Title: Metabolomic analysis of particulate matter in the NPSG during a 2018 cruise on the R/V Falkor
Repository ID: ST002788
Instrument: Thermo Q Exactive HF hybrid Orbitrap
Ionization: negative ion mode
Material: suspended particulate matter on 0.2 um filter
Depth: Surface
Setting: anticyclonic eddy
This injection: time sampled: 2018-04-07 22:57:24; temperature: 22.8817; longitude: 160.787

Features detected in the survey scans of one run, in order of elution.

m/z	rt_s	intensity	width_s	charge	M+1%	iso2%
124.014	5	5.7e5	5	-	-	-
150.960	7	2.8e5	7	-	-	-
362.892	8	6.1e5	5	-	-	-
137.940	8	5.9e5	6	-	-	-
190.954	8	5.0e5	5	-	-	-
468.856	8	4.6e5	5	-	-	-
296.919	8	4.6e5	5	-	-	-
219.088	9	6.9e5	7	-	-	-
72.008	9	6.9e5	4	-	-	-
203.093	9	6.8e5	6	-	-	-
169.051	9	6.2e5	5	-	-	-
779.730	9	5.2e5	4	-	-	-
180.077	9	5.2e5	4	-	-	-
852.711	9	4.3e5	3	-	-	-
286.891	9	4.3e5	7	-	-	-
246.898	9	3.3e5	6	-	-	-
840.700	10	7.7e5	4	-	-	-
562.799	10	7.2e5	4	-	-	-
356.904	10	4.0e5	15	-	-	-
227.395	10	3.7e5	8	-	-	-
180.925	10	3.4e5	9	-	-	-
138.940	10	2.7e5	12	-	-	-
101.023	10	1.6e5	7	-	-	-
80.964	11	4.4e5	15	-	-	-
82.974	12	1.6e5	12	-	-	-
73.028	13	4.0e5	41	-	-	-
524.830	13	1.9e5	5	-	-	-
123.970	14	3.0e5	14	-	-	-
227.389	14	2.6e5	9	-	-	-
378.874	14	2.3e5	52	-	-	-
239.929	14	1.7e5	8	-	-	-
114.935	15	6.0e5	18	-	-	-
136.076	15	2.1e5	10	-	-	-
60.974	15	1.8e5	25	-	-	-
105.959	16	3.5e5	62	-	-	-
178.933	17	3.1e5	11	-	-	-
392.855	19	1.8e5	11	-	-	-
182.931	19	1.8e5	42	-	-	-
245.139	19	1.3e5	6	-	-	-
171.138	19	1.6e5	28	-	-	-
